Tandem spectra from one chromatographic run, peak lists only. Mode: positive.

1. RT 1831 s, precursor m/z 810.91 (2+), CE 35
736.33=999
737.05=767
680.48=401
679.84=339
788.21=300
666.11=262
1164.50=237
722.67=158
1165.59=139
1065.56=135
1221.57=94
1222.66=92
793.71=92
793.02=90
727.64=66
995.58=44
801.76=44
994.58=44
308.30=40
1066.57=39
456.25=37
728.65=37
421.28=36
538.34=29
789.09=29
555.32=29
667.00=26
802.42=24

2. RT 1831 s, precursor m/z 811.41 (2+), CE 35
736.80=999
680.23=519
737.58=320
1165.55=199
681.13=151
788.31=133
789.01=112
666.20=110
722.78=107
793.71=96
728.01=93
802.08=90
1164.46=86
1066.54=86
1222.60=80
995.52=55
1166.57=53
723.68=51
1065.42=46
308.22=34
994.37=34
794.48=33
1223.71=32
1221.51=32
792.90=24
671.32=22
538.40=18
780.35=18

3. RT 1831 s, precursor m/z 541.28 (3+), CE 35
736.80=999
509.82=122
491.53=120
680.25=62
526.01=48
498.10=33
583.04=23
525.28=15
626.29=13
520.01=11

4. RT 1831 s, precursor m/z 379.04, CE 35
311.02=999
310.01=299

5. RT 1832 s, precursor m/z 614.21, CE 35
595.84=999
596.63=978
566.93=937
399.11=713
555.84=662
400.16=645
452.28=619
451.30=519
581.17=471
491.05=434
370.41=357
456.49=350
400.80=317
539.67=311
367.19=298
572.96=288
470.48=286
413.38=284
387.48=270
591.56=268
369.17=261
174.89=246
446.52=239
371.40=221
482.84=219
401.51=217
397.48=216
560.24=211

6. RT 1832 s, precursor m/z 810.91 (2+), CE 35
736.61=999
679.87=286
680.52=208
1164.56=162
788.10=156
666.05=142
737.45=97
722.72=95
793.34=83
1221.53=79
1165.64=74
1065.43=61
727.60=53
1066.49=46
1222.61=41
794.09=41
801.55=39
666.95=37
994.62=34
788.96=32
1166.53=24
308.15=23
439.15=22
780.23=17
995.62=17
456.23=16
728.52=15
1037.49=13

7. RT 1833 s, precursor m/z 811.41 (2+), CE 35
736.81=999
680.24=513
737.53=272
788.54=255
1165.60=195
723.08=146
680.96=145
666.24=134
1164.67=88
794.06=82
1222.59=66
1166.65=62
801.83=61
1065.48=58
995.48=55
1066.48=54
793.17=49
727.98=49
722.36=43
666.90=38
1223.61=37
1221.61=30
1067.54=24
789.36=22
308.25=22
728.88=20
994.44=19
780.25=18

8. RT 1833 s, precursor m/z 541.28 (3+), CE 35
736.91=999
491.62=93
509.97=84
525.71=65
680.58=27
498.16=24
583.22=18
679.93=18
454.00=11
482.19=11
1222.54=10
456.21=10
520.27=10

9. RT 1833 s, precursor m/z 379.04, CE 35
310.97=999
309.96=306

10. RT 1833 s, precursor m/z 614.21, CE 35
596.63=999
566.78=635
591.16=456
582.57=417
539.54=348
451.42=323
400.33=312
581.23=202
398.11=198
595.66=193
478.92=184
530.86=174
599.22=165
556.50=140
597.46=128
439.20=126
525.10=121
350.54=106
369.32=106
340.55=101
452.30=100
598.49=92
415.43=85
510.38=85
196.23=83
405.74=81
282.27=74
450.36=72

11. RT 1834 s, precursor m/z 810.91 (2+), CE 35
736.56=999
680.52=290
679.81=253
1164.49=193
788.47=143
666.07=130
737.42=116
722.64=114
787.79=99
1165.51=90
1065.50=85
1221.60=62
793.12=59
727.68=56
801.76=49
1222.64=43
994.51=37
1066.57=32
794.00=28
671.54=24
1166.57=23
308.12=23
456.24=21
780.42=20
555.35=18
538.36=17
723.43=17
779.25=15

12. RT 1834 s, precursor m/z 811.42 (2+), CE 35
736.64=999
680.56=379
679.81=237
737.50=222
788.59=170
1164.50=144
1165.50=133
722.74=114
793.52=110
666.08=99
1065.48=78
787.77=75
1222.57=62
1221.60=60
1166.66=47
1066.44=45
727.66=43
728.53=37
802.08=37
995.47=33
994.52=29
723.58=28
308.28=24
456.22=18
538.34=17
801.38=17
1223.58=16
1067.50=15

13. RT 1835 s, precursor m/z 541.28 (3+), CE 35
736.78=999
491.65=126
509.96=98
680.13=43
497.98=41
525.92=28
525.09=24
490.95=24
583.08=24
483.84=21
626.36=19
456.13=16
482.17=15
405.07=12

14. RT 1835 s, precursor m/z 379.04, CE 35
311.03=999
310.14=416

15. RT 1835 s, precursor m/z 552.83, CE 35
538.64=999
426.01=723
460.67=482
541.93=454
533.57=418
457.33=412
543.45=328
519.91=275
536.01=263
526.10=250
471.34=229
446.66=213
490.66=205
439.30=191
325.21=182
513.80=177
529.94=176
332.73=175
442.98=171
477.53=170
456.72=166
511.91=166
466.69=155
459.33=155
472.66=153
396.33=145
451.43=136
528.06=135

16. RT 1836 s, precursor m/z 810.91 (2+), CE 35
736.56=999
680.11=505
788.10=193
1164.54=161
722.67=144
665.89=118
737.46=101
1165.51=100
793.07=96
1065.53=91
1221.60=78
681.03=71
666.60=70
727.73=41
1222.61=40
801.77=39
788.94=38
1066.47=35
994.47=34
1166.58=30
995.47=28
308.27=24
555.28=22
793.94=20
728.40=19
671.33=19
1358.85=16
538.28=15

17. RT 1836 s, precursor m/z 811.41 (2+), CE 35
736.83=999
680.39=584
737.54=235
1165.57=168
788.31=134
666.56=127
722.78=114
1164.63=96
793.73=76
1222.54=67
789.01=66
1066.51=64
723.45=52
1065.45=51
728.33=46
1166.57=45
802.27=44
681.66=31
1221.54=31
994.48=27
1223.74=26
714.67=26
308.32=25
995.47=23
665.81=22
456.39=21
682.59=19
794.60=18

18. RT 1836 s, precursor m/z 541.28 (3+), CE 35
736.89=999
491.53=116
510.06=70
680.48=43
525.97=41
498.03=37
525.30=23
482.26=21
583.17=19
456.35=18
626.42=14
809.28=14
484.29=12
738.10=11

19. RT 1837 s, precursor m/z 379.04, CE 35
310.97=999
309.98=324

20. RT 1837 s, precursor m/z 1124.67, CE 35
1066.64=999
1065.64=495
1106.71=226
1105.85=138
995.61=66
1038.67=39
994.59=37
1096.71=34
1037.71=24
1067.59=21
1095.73=21
899.52=17
864.54=16
1062.80=15
898.49=15
949.64=14
863.41=12

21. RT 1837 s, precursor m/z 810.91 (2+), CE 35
736.34=999
737.03=816
680.12=759
788.17=337
1164.49=306
666.01=225
722.66=224
1165.53=160
1065.51=142
727.75=112
1221.62=98
801.67=94
793.04=71
994.52=67
1166.67=65
680.95=64
1222.61=52
793.92=50
456.28=42
728.56=40
1066.57=37
439.30=37
308.41=34
789.08=33
666.95=30
995.59=26
421.29=25
671.27=25

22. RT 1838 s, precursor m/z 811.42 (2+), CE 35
736.73=999
680.22=495
737.50=336
788.31=226
1165.60=175
680.89=121
1164.61=118
666.24=115
793.71=107
722.68=99
1066.63=75
1166.65=67
1222.63=67
728.10=66
801.87=61
789.15=59
667.03=54
723.55=54
1065.61=51
1223.71=35
1221.63=34
995.49=31
793.09=30
994.52=28
802.57=27
538.37=24
681.53=22
1067.56=20

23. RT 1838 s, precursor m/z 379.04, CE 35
311.06=999
309.98=290

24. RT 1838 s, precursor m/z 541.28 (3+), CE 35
736.82=999
491.54=121
509.89=91
737.48=56
498.14=43
525.96=39
680.56=32
525.35=30
679.90=26
583.15=19
626.38=17
808.59=10

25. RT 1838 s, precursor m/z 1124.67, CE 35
1066.60=999
1065.58=472
1106.63=244
1105.60=104
995.71=64
994.64=42
1038.62=42
1096.71=31
1037.71=23
864.56=18
1095.57=14
863.55=13
899.67=13
949.60=12
1067.62=12
898.59=12
1062.90=11

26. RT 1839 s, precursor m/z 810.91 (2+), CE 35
736.59=999
680.52=298
679.82=263
1164.55=183
737.41=156
666.05=144
787.89=131
722.48=103
793.91=77
1165.58=77
1221.52=76
788.62=64
1065.46=63
793.05=51
727.89=47
1066.49=39
802.04=37
1222.65=34
994.45=31
723.23=29
308.25=26
456.26=26
667.03=23
439.15=22
555.31=20
1166.84=19
538.42=18
671.37=14

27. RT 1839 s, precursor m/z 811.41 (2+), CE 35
737.06=999
680.50=431
736.37=356
679.89=192
788.17=181
1165.57=154
722.65=124
1164.61=118
666.48=97
793.66=82
1222.63=82
1065.56=79
788.93=69
665.82=65
728.12=56
1166.60=51
1066.55=46
737.99=41
681.50=40
1221.60=33
994.43=33
456.33=32
995.49=29
723.46=29
801.68=27
308.30=26
555.31=24
1223.58=23

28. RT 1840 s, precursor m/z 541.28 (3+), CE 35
736.88=999
491.52=137
509.84=85
525.78=53
680.25=43
498.06=35
482.17=29
626.38=18
1066.66=11

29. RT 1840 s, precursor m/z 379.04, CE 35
310.98=999
309.99=311

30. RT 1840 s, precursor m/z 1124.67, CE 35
1066.64=999
1065.69=892
1106.68=257
1105.65=186
994.59=66
995.71=65
1095.76=41
1096.81=37
1038.73=36
1037.73=29
863.45=28
864.64=23
898.58=20
1062.72=19
1067.59=18
899.66=12
1061.62=11
949.71=10

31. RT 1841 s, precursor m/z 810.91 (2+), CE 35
736.32=999
737.04=808
679.90=440
680.53=425
1164.51=272
722.60=213
787.91=164
1165.54=160
1065.47=128
788.65=119
1221.51=116
666.53=109
665.86=103
793.22=99
728.11=84
801.65=67
1066.47=58
1222.52=54
994.50=53
793.97=52
308.21=47
727.29=36
723.40=34
1166.45=33
456.29=33
780.50=29
995.41=27
1136.74=26

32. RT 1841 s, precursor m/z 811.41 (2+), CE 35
736.69=999
680.23=478
737.52=340
666.36=196
788.28=174
680.99=171
1165.58=159
1164.53=102
789.00=97
723.08=95
794.13=87
793.33=75
728.00=74
1222.61=68
1221.75=64
1066.49=61
1065.46=59
722.43=50
1166.61=43
308.17=36
802.42=34
995.52=33
994.52=32
1223.64=27
801.75=24
555.27=18
1067.64=18
456.38=18

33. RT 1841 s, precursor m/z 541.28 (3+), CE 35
736.79=999
491.61=103
509.98=91
737.44=81
526.02=62
680.26=42
498.17=37
583.11=14
454.03=13
482.32=12
484.16=11

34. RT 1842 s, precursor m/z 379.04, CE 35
310.98=999
310.00=290

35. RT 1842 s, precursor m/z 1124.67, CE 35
1066.64=999
1065.65=945
1106.67=245
1105.64=213
995.63=77
994.58=69
1038.62=40
1096.68=38
1095.66=34
1037.65=24
863.54=23
899.66=18
1067.72=18
864.52=17
898.60=17
949.63=15
948.61=13
1062.78=13
1061.70=10

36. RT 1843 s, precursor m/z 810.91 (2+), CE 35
736.61=999
680.08=508
788.19=200
722.65=160
666.09=152
1164.59=137
737.48=103
1165.60=101
1065.53=72
793.24=66
680.96=62
1221.53=60
1066.60=46
1222.69=45
994.37=40
727.58=38
801.66=32
789.10=31
995.53=27
456.40=22
793.93=22
728.51=21
780.29=21
671.08=19
626.39=18
555.20=17
308.28=17
682.34=16

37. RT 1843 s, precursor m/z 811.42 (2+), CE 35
737.04=999
680.13=549
736.33=431
788.15=202
1165.50=160
722.68=146
666.15=142
680.99=122
1164.49=120
1065.53=88
1066.53=76
1221.56=68
1222.59=67
788.92=66
801.84=64
793.82=63
1166.47=61
793.20=47
794.47=41
308.32=39
728.33=37
737.90=37
995.53=36
994.46=34
802.53=32
723.52=31
727.70=31
667.02=30

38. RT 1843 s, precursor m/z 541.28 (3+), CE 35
736.79=999
491.55=149
509.88=99
680.18=62
525.99=58
498.09=38
583.01=20
525.17=15
728.24=14
529.49=13
405.10=11
482.29=11
626.24=11

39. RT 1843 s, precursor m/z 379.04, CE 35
310.96=999
310.06=421

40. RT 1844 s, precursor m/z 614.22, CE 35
596.17=999
566.57=693
597.09=550
452.32=416
451.36=380
400.27=361
399.26=302
450.31=295
555.10=254
604.70=193
558.65=181
398.23=140
516.54=138
401.42=138
517.25=116
367.97=112
415.22=100
567.90=98
482.84=85
372.12=82
402.42=81
538.41=79
581.23=74
440.20=72
539.75=71
588.33=67
460.45=65
527.65=65

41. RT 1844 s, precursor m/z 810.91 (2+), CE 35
736.31=999
737.00=971
680.50=484
679.82=418
722.66=266
1164.56=255
666.13=228
787.89=195
1165.55=157
788.60=142
1065.53=138
793.13=127
1221.62=127
994.54=94
728.03=92
1222.66=78
780.34=57
801.60=56
793.98=55
995.53=50
1066.56=49
1166.67=44
308.25=43
671.44=35
439.30=32
456.25=27
626.33=26
1223.56=26

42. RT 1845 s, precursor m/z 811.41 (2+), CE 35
736.72=999
680.16=444
737.56=214
788.17=169
1164.55=146
722.79=140
680.98=131
1165.60=130
666.16=94
789.01=84
793.73=84
801.91=74
1222.62=65
1065.54=59
1221.56=54
1066.56=47
994.37=44
666.94=42
727.72=41
1166.66=36
792.97=31
794.43=30
995.48=29
723.49=28
1223.62=28
308.25=23
728.56=22
439.29=22

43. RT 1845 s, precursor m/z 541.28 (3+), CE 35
736.86=999
491.55=114
509.88=101
525.97=75
680.27=36
498.05=34
582.99=24
482.47=10
626.36=10

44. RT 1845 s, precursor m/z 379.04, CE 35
310.96=999
309.96=296

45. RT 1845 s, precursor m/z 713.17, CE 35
361.11=999
353.15=79
328.11=47
260.12=38
345.15=31
346.20=29
331.09=25
303.14=18
299.14=15
335.06=13

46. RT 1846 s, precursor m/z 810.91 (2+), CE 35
736.53=999
680.49=320
679.81=298
788.08=182
1164.53=182
666.06=150
737.40=120
722.35=111
723.10=106
1165.60=97
1065.42=67
793.13=67
727.84=62
1221.51=60
1222.51=53
1066.50=46
994.51=41
793.96=30
456.23=27
308.29=25
666.89=24
995.55=23
801.40=23
788.99=21
728.68=21
1358.65=17
681.57=17
802.01=16

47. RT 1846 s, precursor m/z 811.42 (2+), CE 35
736.72=999
680.22=489
737.52=232
788.36=221
1165.58=156
681.01=139
722.78=123
1164.55=109
793.53=103
666.58=102
1222.65=69
1066.39=62
727.84=49
1221.51=49
801.74=47
789.11=47
1065.46=41
1166.66=40
665.84=36
802.54=36
723.55=35
995.47=27
728.58=27
994.48=24
794.63=22
308.32=22
1223.54=19
538.25=19

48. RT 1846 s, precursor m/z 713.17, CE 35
361.17=999
353.23=81
328.10=40
260.10=39
346.20=32
331.21=31
345.14=22
303.16=15
335.04=14

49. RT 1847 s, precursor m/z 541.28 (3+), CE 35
736.88=999
491.66=106
510.07=66
680.49=48
526.00=45
498.22=38
583.08=31
482.08=17
626.46=13
475.63=12
529.44=11

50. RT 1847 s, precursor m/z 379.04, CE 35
311.03=999
310.15=415

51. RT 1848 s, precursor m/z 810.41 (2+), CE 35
736.64=999
680.48=270
679.79=265
788.13=156
1164.57=126
722.98=91
793.29=82
1221.55=77
1065.56=77
666.03=75
1165.58=74
994.58=43
727.74=42
722.36=42
802.01=38
1222.53=35
788.98=34
794.05=30
666.87=26
1066.47=24
1166.68=24
456.29=19
538.39=19
308.21=17
439.25=16
780.21=15
728.61=14
801.36=14

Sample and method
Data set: Comparison of leaf metabolites among spinach varieties 2
